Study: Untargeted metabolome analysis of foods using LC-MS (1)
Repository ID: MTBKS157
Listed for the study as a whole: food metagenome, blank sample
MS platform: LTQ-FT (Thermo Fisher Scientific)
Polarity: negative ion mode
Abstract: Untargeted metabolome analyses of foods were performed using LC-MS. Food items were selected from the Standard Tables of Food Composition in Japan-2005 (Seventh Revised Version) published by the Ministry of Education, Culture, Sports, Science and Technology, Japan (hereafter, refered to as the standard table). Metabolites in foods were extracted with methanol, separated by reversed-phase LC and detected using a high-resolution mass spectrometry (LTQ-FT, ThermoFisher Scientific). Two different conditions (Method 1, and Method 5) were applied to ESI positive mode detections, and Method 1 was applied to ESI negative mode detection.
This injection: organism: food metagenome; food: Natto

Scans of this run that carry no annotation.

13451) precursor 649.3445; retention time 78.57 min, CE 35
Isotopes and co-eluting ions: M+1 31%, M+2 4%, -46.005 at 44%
603.2665	100
341.1611	12
631.5760	3

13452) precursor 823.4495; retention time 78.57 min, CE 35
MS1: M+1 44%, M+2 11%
780.6710	100
644.4926	80
781.5816	43
643.6609	25
486.4623	21
645.4395	20
361.3375	16
662.5044	11
794.5528	11
553.7912	8
554.5498	8
779.9972	8
466.5296	7
485.4938	7
526.5498	7
582.4714	6
410.5059	6
465.4622	5
453.1558	5
806.7139	5
450.3008	4
467.3372	4
484.3975	4
807.6443	4
723.6339	4
803.4795	4
787.8251	4
441.7340	3
793.1694	3
519.4482	3
778.5364	3

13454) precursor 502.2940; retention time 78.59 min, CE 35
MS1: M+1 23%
277.2928	100

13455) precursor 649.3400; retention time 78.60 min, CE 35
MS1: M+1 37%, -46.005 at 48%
603.2877	100
341.2286	13

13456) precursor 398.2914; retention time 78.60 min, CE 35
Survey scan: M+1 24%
354.3721	100

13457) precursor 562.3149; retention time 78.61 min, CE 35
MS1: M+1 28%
503.3677	100
504.3301	52
502.4592	14

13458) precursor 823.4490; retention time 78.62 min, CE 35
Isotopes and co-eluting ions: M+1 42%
780.6724	100
644.5076	99
781.6398	64
645.3498	43
643.8685	29
780.0541	26
554.5706	23
807.5698	23
486.4061	22
794.6516	21
361.3137	17
485.4076	11
454.5132	9
582.3949	9
778.6178	9
806.2675	7
484.5394	7
337.2229	6
466.4747	6
305.8543	6
535.3945	6
625.9006	6
553.4291	5
583.5184	5
663.4877	5
538.0787	5
450.4803	5
600.1131	5
476.3975	5
453.4824	4
764.2198	4
661.8239	4
556.6076	4
640.8357	4
555.5793	4
257.1318	4

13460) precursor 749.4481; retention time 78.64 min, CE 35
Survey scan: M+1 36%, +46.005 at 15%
509.5722	100
599.4587	82
439.4307	69
441.3934	22
705.3924	20
731.3673	12
537.5335	8
615.5152	6
679.9741	5
405.2539	5
704.4354	5
727.5670	5
703.5458	5
581.4182	4
590.9530	4
689.5421	4
672.5405	3
467.5141	3
732.1531	3

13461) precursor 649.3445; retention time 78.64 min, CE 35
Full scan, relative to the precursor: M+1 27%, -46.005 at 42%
603.2551	100
341.2195	14

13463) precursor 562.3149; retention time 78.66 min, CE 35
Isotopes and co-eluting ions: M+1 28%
503.3163	100
504.3193	72
502.3510	14

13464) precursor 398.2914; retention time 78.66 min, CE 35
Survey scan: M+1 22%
354.4079	100

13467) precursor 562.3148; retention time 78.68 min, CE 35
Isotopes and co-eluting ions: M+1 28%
503.3687	100
504.3378	63
502.3047	11

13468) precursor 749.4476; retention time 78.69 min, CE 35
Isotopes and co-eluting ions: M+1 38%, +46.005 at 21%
509.4540	100
599.5027	61
439.4008	50
731.3514	41
705.7442	30
537.5109	20
419.3967	17
617.4341	11
458.0349	8
563.2449	8
688.4862	8
704.5816	8
687.4775	7
405.4009	6
613.6286	6
279.3253	6
313.2771	6
503.3401	5
591.5963	5
437.4771	5
711.7007	5
689.3503	5
703.4641	5
581.4697	5
600.7292	5
635.5893	4
561.5814	4
407.4029	4
624.8427	4
630.5850	4
522.5233	4
420.4098	4
634.4013	4
506.2505	3
442.4611	3
730.4295	3

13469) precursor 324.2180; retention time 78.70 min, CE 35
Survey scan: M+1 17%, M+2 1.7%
280.1992	100
236.2294	7

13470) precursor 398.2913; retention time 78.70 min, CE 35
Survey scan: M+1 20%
354.3277	100

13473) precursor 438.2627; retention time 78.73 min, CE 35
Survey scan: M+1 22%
241.2029	100

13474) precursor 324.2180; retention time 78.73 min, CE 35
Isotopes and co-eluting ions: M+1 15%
280.1951	100
236.2278	8

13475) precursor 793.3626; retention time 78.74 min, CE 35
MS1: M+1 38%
719.4691	100
551.2347	73
477.2089	16
569.2834	15
732.5435	14
775.6649	13
748.5826	10
774.5039	8
701.4867	8
706.5843	7
771.5994	6
315.1554	5
495.1647	5
731.4693	4
749.5560	4
664.4831	4
720.5314	4
570.8944	4
763.5120	4
714.3839	3
746.4829	3
649.5059	3
459.2130	3

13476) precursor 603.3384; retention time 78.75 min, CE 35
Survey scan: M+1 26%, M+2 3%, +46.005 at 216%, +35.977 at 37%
341.1606	100
279.2397	32
323.2086	17
559.2159	14
558.2263	6
584.9673	3
585.6442	3
486.4150	3

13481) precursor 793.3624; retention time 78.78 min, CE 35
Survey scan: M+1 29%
719.4590	100
551.3027	63
477.2079	14
569.1694	14
775.5066	10
748.6144	7
749.6741	7
495.1224	6
720.4256	5
479.5066	4
459.1328	3

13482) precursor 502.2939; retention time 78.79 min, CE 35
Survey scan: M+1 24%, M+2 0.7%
277.2603	100
278.2360	48

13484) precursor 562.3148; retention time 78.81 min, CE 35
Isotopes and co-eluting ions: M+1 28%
502.3140	100

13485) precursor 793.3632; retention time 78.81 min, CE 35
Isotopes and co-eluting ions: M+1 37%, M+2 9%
719.3803	100
551.2640	73
477.1913	26
569.3519	21
732.2355	17
315.2667	11
749.4456	10
775.4682	8
774.3358	6
701.5589	6
714.5216	6
763.7549	5
570.1484	4
382.2943	4
748.5287	4
689.3746	4
534.1965	3
495.4834	3
628.4957	3

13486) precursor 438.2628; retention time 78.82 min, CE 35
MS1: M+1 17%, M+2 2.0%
241.2058	100
394.2048	3

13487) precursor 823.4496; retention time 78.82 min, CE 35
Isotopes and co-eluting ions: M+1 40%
643.3990	100
804.7629	46
800.9460	46
805.5431	38
465.2766	33
779.5640	31
581.2173	27
553.6038	24
661.6170	24
568.3054	19
599.4150	18
777.4777	17
709.5153	16
478.4517	16
694.2432	15
507.7844	14
369.2542	12
780.6078	12
761.5424	12
793.0529	12
794.6999	11
457.4365	11
431.3884	11
543.3163	10
555.2603	10
566.4601	10
601.5657	9
446.7773	8
762.6846	8
776.5419	7
781.3835	7
397.0814	6
437.4390	6
763.5031	6
735.4445	6
271.1671	6

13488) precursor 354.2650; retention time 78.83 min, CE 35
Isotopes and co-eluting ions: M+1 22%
336.2161	100
310.2924	63
337.3512	39
335.3581	35
311.3039	23
339.2788	12
241.2456	12
259.1847	10
252.1395	8
292.2914	8
307.2183	7
338.1911	7
309.2647	6
248.2247	6
182.9653	6
266.2288	6
245.2000	5
318.1579	5
323.8088	4
206.1583	4
253.3079	4
240.2023	4
258.2951	3

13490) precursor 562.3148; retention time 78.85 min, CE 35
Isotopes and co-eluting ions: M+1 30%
502.3632	100

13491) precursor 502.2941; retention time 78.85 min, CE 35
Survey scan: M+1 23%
277.2477	100
278.2318	96

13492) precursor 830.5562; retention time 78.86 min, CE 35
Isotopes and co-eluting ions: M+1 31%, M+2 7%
313.3780	100
502.2527	83
277.2366	28
812.7300	13
642.1006	7
771.5453	6
780.5081	6
799.8087	6
788.8947	4
489.5926	4
787.9887	3

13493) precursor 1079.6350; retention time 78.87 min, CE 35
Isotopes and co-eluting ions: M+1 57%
820.8065	100
1061.7109	65
992.6576	39
915.1929	33
1003.7493	29
943.6902	28
569.6387	23
544.2217	23
1052.6532	21
1034.5789	19
698.3395	18
1048.4961	17
1036.1399	14
1060.2192	13
961.0322	13
1019.7068	13
706.6328	13
1049.6488	12
973.6322	12
875.5328	12
925.8990	9
989.3882	8
839.3539	8
645.4645	8
1043.2026	7
1020.6477	5
